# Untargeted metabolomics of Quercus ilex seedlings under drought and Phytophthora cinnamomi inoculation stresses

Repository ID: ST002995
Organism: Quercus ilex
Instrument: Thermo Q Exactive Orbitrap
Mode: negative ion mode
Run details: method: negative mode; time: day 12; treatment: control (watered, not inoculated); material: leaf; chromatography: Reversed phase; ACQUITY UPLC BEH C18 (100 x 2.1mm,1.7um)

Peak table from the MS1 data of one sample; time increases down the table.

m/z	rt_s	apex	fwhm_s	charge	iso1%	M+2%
112.982	51	2.1e6	6	-	-	-
341.908	51	2.0e6	13	1	8	-
142.975	51	1.7e6	5	-	-	-
290.945	51	1.6e6	12	-	-	-
361.058	51	1.3e6	10	1	14	-
184.955	51	1.2e6	15	-	-	-
405.028	51	8.8e5	7	1	17	-
408.955	51	8.5e5	10	-	-	-
435.958	51	7.7e5	7	1	17	-
294.993	51	6.9e5	15	-	-	-
447.958	51	5.7e5	9	1	24	-
439.885	51	5.6e5	11	-	-	-
393.084	51	5.4e5	9	-	-	-
199.941	51	5.3e5	8	-	-	-
357.924	51	5.2e5	8	-	-	-
191.013	52	1.1e6	11	-	-	-
126.936	52	3.2e6	5	-	-	-
128.933	52	2.1e6	7	-	-	-
82.946	52	8.4e5	6	-	-	-
275.038	55	3.1e6	10	1	8	-
133.050	55	2.0e6	20	-	-	-
212.980	55	6.8e5	8	-	-	-
128.035	56	3.6e6	7	-	-	-
319.065	56	1.5e6	12	1	11	-
112.982	57	2.0e6	9	-	-	-
160.061	57	1.5e6	21	1	7	-
365.070	57	8.9e5	8	1	13	-
128.035	58	4.1e6	4	1	6	-
351.002	58	1.0e6	7	-	-	-
371.036	58	1.0e6	9	1	13	-
441.045	58	5.4e5	9	-	-	-
343.067	59	1.8e6	8	1	16	-
168.066	61	1.8e6	9	1	8	-
96.960	63	3.2e6	11	-	-	-
315.036	63	5.6e5	11	-	-	-
173.082	64	9.5e5	14	-	-	-
73.029	65	6.2e5	13	-	-	-
247.858	65	5.1e5	50	-	-	-
112.981	65	2.1e6	9	-	-	-
112.982	65	2.0e6	9	-	-	-
130.051	65	8.1e5	20	-	-	-
261.942	65	6.6e5	12	-	-	-
216.944	65	6.6e5	12	-	-	-
267.908	65	5.4e5	12	-	-	-
236.978	66	2.1e6	11	-	-	-
214.996	66	1.5e6	12	-	-	-
185.006	66	8.6e5	12	-	-	-
248.960	66	6.0e5	24	-	-	-
339.093	66	5.7e5	7	1	14	-
337.093	66	5.0e5	8	1	20	-
187.025	68	3.2e6	14	1	9	-
180.066	68	8.4e5	10	-	-	-
175.025	68	7.6e5	15	-	-	-
243.062	69	2.1e6	8	1	10	-
289.068	69	1.5e6	8	1	11	-
341.039	69	1.1e6	7	1	13	-
114.934	69	7.1e5	58	-	-	-
78.959	70	5.1e6	10	-	-	-
112.981	70	2.3e6	6	-	-	-
314.905	70	1.1e6	45	-	-	-
117.929	70	1.6e6	160	-	-	-
212.911	70	7.1e5	44	-	-	-
361.077	70	5.6e5	20	1	18	-
147.030	71	3.4e6	12	1	6	-
142.051	71	1.3e6	15	-	-	-
154.928	71	5.4e5	37	-	-	-
283.103	72	1.4e6	14	1	13	-
330.119	73	1.4e6	6	1	17	-
327.129	73	1.3e6	16	1	13	-
428.096	73	7.4e5	6	-	-	-
112.982	74	2.2e6	7	-	-	-
457.052	74	1.0e6	7	2	47	-
185.009	74	6.2e5	15	-	-	-
317.087	74	1.5e6	9	1	14	-
166.998	74	1.2e6	11	1	9	26
616.052	74	7.9e5	10	2	64	-
323.098	74	5.2e5	19	-	-	-
352.010	75	5.8e5	10	1	21	-
112.982	76	2.0e6	11	-	-	-
353.109	76	1.7e6	8	1	14	-
331.067	79	2.2e6	12	1	13	-
633.073	79	1.5e6	8	1	33	-
231.027	79	5.9e5	11	-	-	-
96.960	80	2.3e6	8	-	-	-
125.024	81	2.7e6	36	-	-	-
266.991	81	1.5e6	11	-	-	-
229.035	81	5.5e5	9	-	-	-
533.052	83	2.0e6	17	1	9	-
581.037	83	1.3e6	18	2	63	-
103.040	83	6.6e5	13	-	-	-
533.553	83	5.9e5	17	-	-	-
531.041	83	5.5e5	11	2	49	-
604.511	83	5.2e5	9	2	41	-
205.035	84	1.4e6	15	1	10	-
359.062	87	8.2e5	16	1	18	-
609.125	87	5.8e5	7	-	-	-
393.080	87	1.3e6	29	1	14	-
528.034	87	5.2e5	7	-	-	-
558.028	88	5.9e5	8	2	55	-
329.088	89	3.4e6	7	1	14	-
